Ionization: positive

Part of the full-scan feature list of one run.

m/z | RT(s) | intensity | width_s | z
112.007 | 42 | 3.2e2 | 5 | -
526.904 | 42 | 1.1e2 | 3 | -
415.878 | 42 | 9.4e1 | 3 | -
613.875 | 42 | 8.2e1 | 4 | -
496.910 | 42 | 7.0e1 | 3 | -
110.000 | 43 | 8.1e2 | 3 | -
182.963 | 43 | 4.1e2 | 4 | -
638.885 | 43 | 3.6e2 | 4 | -
129.038 | 43 | 3.5e2 | 5 | -
641.881 | 43 | 3.5e2 | 3 | -
382.932 | 43 | 2.9e2 | 4 | -
243.021 | 43 | 2.8e2 | 3 | -
200.974 | 43 | 2.8e2 | 4 | -
642.880 | 43 | 2.5e2 | 4 | -
213.918 | 43 | 2.4e2 | 3 | -
413.889 | 43 | 2.3e2 | 4 | -
128.022 | 43 | 2.2e2 | 5 | -
225.989 | 43 | 2.1e2 | 4 | 1
224.993 | 43 | 1.9e2 | 4 | -
384.931 | 43 | 1.8e2 | 3 | -
268.951 | 43 | 1.7e2 | 4 | -
383.933 | 43 | 1.7e2 | 4 | -
114.990 | 43 | 1.4e2 | 5 | -
414.887 | 43 | 1.4e2 | 3 | -
170.068 | 43 | 1.4e2 | 4 | -
151.038 | 43 | 1.4e2 | 5 | -
183.966 | 43 | 1.3e2 | 4 | -
244.020 | 43 | 1.1e2 | 2 | -
410.927 | 43 | 1.1e2 | 5 | -
524.906 | 43 | 1.0e2 | 4 | -
269.953 | 43 | 9.1e1 | 3 | -
255.947 | 43 | 8.5e1 | 4 | -
700.803 | 43 | 8.4e1 | 3 | -
231.931 | 43 | 8.4e1 | 4 | -
412.925 | 43 | 8.1e1 | 4 | -
702.796 | 43 | 8.0e1 | 3 | -
701.793 | 43 | 7.7e1 | 3 | -
273.978 | 43 | 7.6e1 | 3 | -
111.010 | 43 | 3.2e2 | 5 | -
140.962 | 43 | 2.6e2 | 4 | -
671.839 | 43 | 2.6e2 | 4 | 1
669.839 | 43 | 2.6e2 | 3 | -
254.945 | 43 | 2.5e2 | 4 | -
670.840 | 43 | 2.2e2 | 4 | -
643.870 | 43 | 1.6e2 | 3 | -
184.963 | 43 | 1.4e2 | 4 | -
127.027 | 43 | 1.2e2 | 5 | -
202.975 | 43 | 1.0e2 | 4 | -
299.904 | 43 | 9.9e1 | 4 | -
201.977 | 43 | 9.5e1 | 4 | -
112.970 | 43 | 8.6e1 | 4 | -
385.924 | 43 | 8.2e1 | 4 | -
441.881 | 43 | 7.7e1 | 4 | -
411.926 | 43 | 7.7e1 | 3 | -
555.861 | 43 | 7.5e1 | 3 | -
444.841 | 43 | 7.5e1 | 3 | -
214.919 | 43 | 6.6e1 | 3 | -
640.880 | 44 | 4.3e2 | 4 | -
639.888 | 44 | 3.1e2 | 4 | -
415.884 | 44 | 1.1e2 | 4 | -
270.951 | 44 | 8.6e1 | 4 | -
320.868 | 46 | 9.6e2 | 2 | -
322.869 | 46 | 4.5e2 | 2 | -
526.759 | 46 | 2.3e2 | 3 | -
542.733 | 47 | 5.1e2 | 3 | -
458.773 | 47 | 4.5e2 | 3 | -
544.731 | 47 | 3.0e2 | 3 | -
274.877 | 47 | 2.5e2 | 3 | -
442.797 | 47 | 1.7e2 | 3 | -
528.757 | 47 | 1.1e2 | 3 | -
716.614 | 47 | 2.8e2 | 2 | -
464.734 | 47 | 2.5e2 | 3 | -
291.857 | 47 | 1.1e2 | 3 | -
618.674 | 47 | 1.1e2 | 3 | -
892.510 | 47 | 1.0e2 | 2 | -
290.848 | 48 | 2.3e3 | 3 | -
206.883 | 48 | 1.5e3 | 4 | -
122.924 | 48 | 9.4e2 | 4 | -
292.849 | 48 | 8.1e2 | 3 | -
208.888 | 48 | 4.5e2 | 3 | -
124.925 | 48 | 2.0e2 | 3 | -
876.521 | 48 | 9.3e1 | 3 | -
960.488 | 48 | 8.2e1 | 2 | -
966.467 | 48 | 7.5e1 | 2 | -
971.495 | 48 | 6.8e1 | 3 | -
622.630 | 48 | 1.3e2 | 4 | -
112.897 | 49 | 5.0e2 | 2 | -
175.120 | 49 | 3.1e2 | 2 | -
204.872 | 49 | 2.4e2 | 2 | -
222.032 | 49 | 2.1e2 | 3 | -
185.034 | 50 | 5.0e2 | 2 | -
171.018 | 50 | 2.8e2 | 2 | -
340.806 | 50 | 1.4e2 | 3 | -
296.068 | 50 | 1.1e2 | 2 | -
476.736 | 50 | 1.1e2 | 3 | -
105.112 | 50 | 9.7e1 | 3 | -
305.139 | 50 | 1.0e2 | 3 | -
348.781 | 50 | 9.2e1 | 4 | -
186.019 | 51 | 2.2e2 | 3 | -
174.896 | 51 | 2.0e2 | 5 | -
310.832 | 51 | 1.3e2 | 4 | -
148.059 | 51 | 5.9e2 | 4 | -
130.048 | 51 | 4.6e2 | 4 | 1
102.056 | 51 | 1.2e2 | 4 | -
149.066 | 51 | 6.4e1 | 4 | -
147.076 | 52 | 3.5e2 | 4 | -
104.071 | 52 | 2.1e2 | 2 | 1
219.029 | 52 | 2.2e2 | 5 | -
215.023 | 52 | 2.0e2 | 3 | -
455.118 | 53 | 1.1e3 | 2 | -
457.118 | 53 | 1.6e2 | 3 | -
138.053 | 54 | 4.5e2 | 2 | -
293.063 | 54 | 9.7e2 | 3 | -
116.069 | 55 | 5.2e2 | 3 | -
264.026 | 55 | 7.4e1 | 6 | -
543.135 | 55 | 6.4e2 | 3 | 1
325.115 | 55 | 3.8e2 | 2 | -
490.184 | 55 | 3.2e2 | 4 | -
127.040 | 55 | 2.1e2 | 4 | -
489.198 | 55 | 1.9e2 | 4 | -
123.057 | 55 | 1.6e2 | 2 | -
161.094 | 55 | 1.6e2 | 3 | -
476.170 | 55 | 1.1e2 | 4 | -
163.063 | 55 | 8.4e1 | 4 | -
247.050 | 55 | 7.4e1 | 9 | -
348.071 | 56 | 1.1e3 | 3 | -
263.018 | 56 | 6.1e2 | 9 | -
276.121 | 56 | 5.1e2 | 3 | -
503.212 | 56 | 2.0e2 | 3 | 1
484.119 | 56 | 1.5e2 | 2 | -
145.051 | 56 | 1.4e2 | 3 | -
261.041 | 56 | 9.9e1 | 3 | -
514.133 | 56 | 9.5e1 | 3 | 1
146.094 | 56 | 6.8e1 | 2 | -
136.063 | 56 | 6.6e1 | 2 | -
381.066 | 56 | 3.2e3 | 3 | -
382.080 | 56 | 9.3e2 | 4 | -
383.081 | 56 | 7.6e2 | 4 | 1
723.198 | 56 | 4.5e2 | 4 | 1
365.108 | 56 | 3.4e2 | 5 | -
1065.319 | 56 | 1.6e2 | 4 | -
643.175 | 56 | 1.0e2 | 4 | -
381.549 | 56 | 9.5e1 | 4 | -
673.182 | 56 | 8.7e1 | 3 | -
460.205 | 57 | 5.5e2 | 3 | 1
118.086 | 57 | 3.5e2 | 3 | -
277.035 | 57 | 2.1e2 | 8 | -
859.128 | 57 | 1.2e2 | 5 | -
229.158 | 57 | 1.1e2 | 2 | -
585.108 | 58 | 7.6e1 | 2 | -
242.991 | 59 | 5.7e2 | 4 | -
517.013 | 59 | 1.5e2 | 7 | -
169.015 | 59 | 6.6e1 | 3 | -
517.008 | 60 | 1.3e2 | 8 | -
276.124 | 74 | 9.3e1 | 5 | -
118.087 | 79 | 2.7e2 | 3 | -
484.120 | 79 | 1.9e2 | 2 | -
348.070 | 80 | 1.0e3 | 3 | 1
161.094 | 80 | 1.1e2 | 2 | -
364.072 | 80 | 1.0e2 | 3 | -
146.095 | 80 | 9.7e1 | 2 | -
277.033 | 80 | 8.0e1 | 8 | -
185.010 | 81 | 1.1e2 | 5 | -
150.060 | 86 | 1.6e2 | 7 | -
133.034 | 86 | 9.3e1 | 6 | -
169.014 | 89 | 2.9e2 | 4 | -
242.994 | 89 | 2.7e2 | 4 | -
449.976 | 89 | 9.6e1 | 3 | -
143.037 | 89 | 8.4e1 | 4 | -
462.987 | 89 | 7.4e1 | 2 | -
227.019 | 89 | 6.7e1 | 3 | -
113.026 | 89 | 1.1e2 | 5 | -
141.019 | 89 | 7.4e1 | 4 | -
393.989 | 90 | 2.2e2 | 3 | -
129.019 | 90 | 2.0e2 | 4 | -
139.004 | 90 | 2.0e2 | 4 | 1
438.984 | 90 | 1.6e2 | 4 | -
157.016 | 90 | 6.9e1 | 5 | -
440.986 | 90 | 6.7e1 | 3 | -
337.093 | 91 | 3.6e2 | 3 | 2
437.978 | 91 | 2.0e2 | 5 | -
673.181 | 91 | 9.0e1 | 3 | -
338.097 | 91 | 8.7e1 | 4 | -
338.093 | 91 | 6.6e1 | 4 | -
229.158 | 92 | 9.1e1 | 3 | -
182.085 | 102 | 6.8e1 | 7 | -
141.962 | 104 | 6.8e1 | 14 | -
123.045 | 104 | 2.6e2 | 13 | -
643.177 | 108 | 2.4e2 | 3 | -
322.088 | 108 | 4.0e2 | 3 | 2
330.065 | 108 | 1.4e2 | 3 | -
514.131 | 108 | 8.0e1 | 3 | -
644.171 | 108 | 6.6e1 | 2 | -
332.139 | 109 | 2.3e2 | 2 | -
113.036 | 110 | 6.4e1 | 4 | -
229.160 | 111 | 7.6e1 | 8 | -
229.157 | 111 | 7.9e1 | 9 | -
182.079 | 112 | 6.6e2 | 5 | -
165.054 | 112 | 4.2e2 | 6 | -
613.163 | 112 | 3.7e2 | 3 | 1
136.077 | 112 | 2.4e2 | 5 | 1
183.086 | 112 | 1.1e2 | 5 | -
269.164 | 112 | 9.4e1 | 4 | -
147.046 | 112 | 8.7e1 | 5 | -
166.063 | 112 | 7.3e1 | 4 | -
307.081 | 113 | 3.6e2 | 3 | 2
346.059 | 113 | 1.8e2 | 2 | -
101.024 | 113 | 1.4e2 | 6 | -
408.001 | 113 | 9.3e1 | 5 | -
484.123 | 113 | 9.1e1 | 4 | -
308.088 | 113 | 7.3e1 | 4 | -
289.976 | 113 | 6.7e1 | 5 | -
132.099 | 117 | 5.6e2 | 6 | -
348.073 | 117 | 2.8e2 | 4 | 1
133.107 | 117 | 6.8e1 | 4 | -
269.112 | 118 | 5.0e2 | 3 | -
136.063 | 118 | 3.7e2 | 4 | 1
780.315 | 121 | 8.0e1 | 3 | -
132.095 | 122 | 6.6e2 | 2 | -
133.107 | 122 | 1.2e2 | 4 | 1
152.058 | 122 | 1.4e2 | 3 | -
284.104 | 122 | 1.1e2 | 3 | -
334.167 | 126 | 9.5e1 | 4 | -
229.158 | 129 | 1.4e2 | 6 | -
203.143 | 136 | 7.3e1 | 4 | -
189.127 | 139 | 6.6e1 | 3 | -
247.135 | 147 | 1.2e2 | 5 | -
167.091 | 152 | 2.9e2 | 2 | 1
121.084 | 152 | 2.1e2 | 4 | -
131.052 | 152 | 1.1e2 | 3 | 1
149.063 | 153 | 7.8e1 | 4 | -
434.169 | 155 | 7.8e1 | 6 | -
434.162 | 156 | 9.1e1 | 6 | -
368.105 | 156 | 7.2e1 | 4 | -
141.962 | 157 | 7.4e1 | 46 | -
203.144 | 159 | 1.1e2 | 2 | -
308.096 | 162 | 9.4e1 | 4 | -
221.128 | 162 | 6.5e1 | 4 | -
404.158 | 162 | 1.0e2 | 4 | -
219.136 | 163 | 2.5e2 | 3 | -
308.098 | 166 | 7.9e1 | 5 | -
203.142 | 170 | 1.6e2 | 3 | -
233.154 | 170 | 1.6e2 | 2 | -
219.054 | 170 | 1.5e2 | 3 | -
231.175 | 174 | 7.9e1 | 2 | -
474.176 | 175 | 7.5e2 | 3 | 1
141.962 | 184 | 6.7e1 | 23 | -
229.158 | 186 | 8.9e1 | 7 | -
448.195 | 188 | 8.7e2 | 2 | 1
205.098 | 191 | 5.3e2 | 3 | -
189.075 | 191 | 1.7e2 | 4 | -
206.105 | 191 | 6.9e1 | 4 | -
593.200 | 192 | 1.0e2 | 3 | -
307.174 | 193 | 1.6e2 | 4 | -
787.191 | 194 | 7.1e1 | 3 | -
237.127 | 194 | 7.0e1 | 2 | -
561.243 | 195 | 3.6e2 | 2 | -
359.232 | 197 | 1.3e2 | 2 | -
261.148 | 200 | 1.1e2 | 3 | -
231.172 | 200 | 3.2e2 | 3 | -
730.172 | 201 | 1.5e2 | 4 | -
551.930 | 203 | 7.2e1 | 3 | 3
141.962 | 206 | 7.3e1 | 38 | -
787.240 | 208 | 1.1e2 | 3 | -
611.164 | 210 | 1.9e2 | 3 | -
457.119 | 213 | 8.8e1 | 5 | -
438.195 | 214 | 2.8e2 | 3 | -
582.156 | 216 | 2.8e3 | 3 | 1
1161.301 | 216 | 4.3e2 | 3 | 1
563.144 | 216 | 1.6e2 | 3 | 1
1741.443 | 216 | 1.0e2 | 2 | -
1214.211 | 216 | 8.0e1 | 2 | -
580.150 | 216 | 1.7e2 | 4 | -
579.137 | 216 | 1.2e2 | 4 | -
608.111 | 216 | 9.6e1 | 4 | -
436.182 | 216 | 8.6e1 | 8 | -
580.145 | 217 | 1.3e2 | 5 | -
613.137 | 217 | 1.1e2 | 4 | 1
693.088 | 217 | 1.0e2 | 4 | -
438.196 | 218 | 2.6e2 | 3 | 1
467.122 | 219 | 1.3e2 | 4 | -
727.214 | 219 | 6.6e1 | 4 | -
449.115 | 220 | 1.3e2 | 4 | -
408.188 | 225 | 1.7e2 | 3 | -
595.170 | 226 | 4.4e2 | 3 | 1
581.133 | 228 | 6.6e3 | 5 | -
582.157 | 228 | 3.1e3 | 6 | 1
613.147 | 228 | 1.6e2 | 7 | -
1215.217 | 228 | 1.0e2 | 3 | -
680.080 | 228 | 6.9e1 | 5 | -
597.149 | 228 | 6.8e1 | 5 | -
580.146 | 228 | 1.9e2 | 7 | -
608.114 | 228 | 8.1e1 | 6 | 2
1214.213 | 229 | 7.5e1 | 6 | -
727.214 | 230 | 1.4e2 | 4 | -
406.173 | 231 | 9.5e1 | 6 | -
634.062 | 231 | 7.1e1 | 4 | -
607.610 | 231 | 6.8e1 | 5 | -
1161.300 | 231 | 4.1e2 | 3 | 1
245.189 | 231 | 2.6e2 | 2 | -
563.146 | 231 | 2.1e2 | 6 | -
1741.449 | 231 | 1.5e2 | 3 | -
579.142 | 231 | 1.3e2 | 7 | -
1726.452 | 232 | 8.3e1 | 2 | 1
1145.299 | 232 | 2.6e2 | 2 | -
547.147 | 232 | 1.9e2 | 4 | -
566.161 | 233 | 3.0e3 | 3 | 1
1129.306 | 233 | 1.6e2 | 3 | -
723.089 | 234 | 1.1e2 | 3 | 1
209.158 | 235 | 8.9e1 | 3 | -
612.170 | 235 | 4.9e3 | 3 | 1
1221.319 | 235 | 3.5e2 | 3 | 1
449.111 | 235 | 3.3e2 | 3 | 1
610.155 | 235 | 2.8e2 | 5 | -
609.149 | 235 | 1.8e2 | 3 | -
643.157 | 235 | 1.7e2 | 5 | 1
664.071 | 235 | 1.3e2 | 6 | -
1832.479 | 235 | 1.1e2 | 2 | -
1274.232 | 235 | 1.1e2 | 3 | 1
611.747 | 235 | 8.7e1 | 2 | -
664.079 | 236 | 1.5e2 | 5 | -
757.225 | 237 | 1.6e2 | 3 | -
640.272 | 237 | 7.8e1 | 4 | -
727.215 | 238 | 1.0e2 | 3 | -
640.286 | 238 | 8.2e1 | 3 | 2
422.164 | 238 | 8.4e1 | 2 | 1
291.178 | 238 | 8.2e1 | 3 | -
595.170 | 239 | 6.7e2 | 3 | 1
337.064 | 240 | 9.9e1 | 5 | -
209.155 | 241 | 9.1e1 | 2 | -
653.314 | 242 | 1.5e2 | 4 | 1
652.821 | 242 | 1.8e2 | 2 | -
245.189 | 243 | 2.6e2 | 2 | -
547.146 | 243 | 1.7e2 | 3 | -
566.161 | 244 | 2.8e3 | 3 | 1
956.139 | 244 | 8.6e1 | 2 | 1
433.121 | 244 | 6.9e1 | 4 | -
340.075 | 245 | 1.1e3 | 3 | -
727.211 | 245 | 2.5e2 | 3 | 1
730.050 | 245 | 2.3e2 | 2 | 1
728.210 | 245 | 7.5e1 | 4 | -
1068.114 | 245 | 1.5e2 | 3 | -
787.243 | 245 | 1.5e2 | 3 | -
449.103 | 246 | 2.5e3 | 4 | -
450.114 | 247 | 9.6e2 | 3 | 1
151.041 | 247 | 8.2e1 | 3 | -
448.109 | 247 | 1.3e2 | 3 | -
431.100 | 247 | 9.3e1 | 4 | -
618.072 | 249 | 7.9e1 | 2 | -
566.161 | 249 | 3.9e3 | 4 | 1
1129.314 | 249 | 2.5e2 | 3 | 1
1183.220 | 249 | 1.2e2 | 2 | -
1182.215 | 249 | 9.6e1 | 3 | -
592.120 | 249 | 8.1e1 | 4 | 2
547.147 | 250 | 3.7e2 | 4 | -
1694.467 | 250 | 1.8e2 | 3 | -
181.052 | 251 | 1.0e2 | 3 | -
757.220 | 253 | 9.1e1 | 5 | -
237.195 | 254 | 7.4e1 | 4 | -
236.179 | 255 | 5.6e2 | 4 | -
596.172 | 257 | 5.5e3 | 4 | 1
433.118 | 257 | 5.8e2 | 4 | 1
597.908 | 257 | 1.9e2 | 2 | -
1242.243 | 257 | 1.6e2 | 4 | 1
1784.492 | 257 | 1.0e2 | 3 | 1
598.591 | 257 | 8.4e1 | 4 | -
1189.336 | 257 | 8.1e1 | 3 | -
599.612 | 257 | 7.1e1 | 5 | -
1837.416 | 257 | 6.4e1 | 3 | 1
649.087 | 257 | 1.4e2 | 5 | -
595.746 | 257 | 1.3e2 | 3 | -
648.085 | 258 | 1.8e2 | 4 | -
636.248 | 258 | 6.6e1 | 3 | -
480.226 | 260 | 8.7e2 | 3 | 1
611.163 | 262 | 6.9e1 | 11 | -
757.203 | 262 | 4.2e3 | 4 | 1
565.160 | 263 | 4.5e2 | 3 | 1
197.085 | 263 | 8.6e1 | 3 | -
811.116 | 263 | 6.8e1 | 2 | -
760.208 | 263 | 2.3e2 | 3 | -
787.211 | 265 | 6.2e3 | 3 | 1
626.184 | 265 | 5.6e3 | 4 | 1
482.244 | 265 | 5.7e2 | 3 | 1
626.764 | 265 | 1.6e2 | 4 | -
1411.386 | 265 | 1.5e2 | 3 | -
463.129 | 265 | 2.5e2 | 4 | 1
678.091 | 265 | 1.6e2 | 4 | -
679.099 | 265 | 1.1e2 | 4 | 1
681.155 | 265 | 1.0e2 | 4 | -
1303.272 | 265 | 1.0e2 | 4 | 1
480.226 | 267 | 6.8e2 | 4 | 1
468.240 | 267 | 1.3e2 | 3 | -
481.228 | 268 | 1.6e2 | 6 | -
737.093 | 269 | 7.5e1 | 3 | -
482.243 | 269 | 4.2e2 | 3 | 1
771.223 | 270 | 7.8e1 | 4 | -
653.141 | 271 | 1.2e2 | 4 | 1
683.151 | 271 | 1.0e3 | 3 | 1
279.175 | 272 | 1.3e2 | 3 | -
579.179 | 272 | 9.9e1 | 10 | -
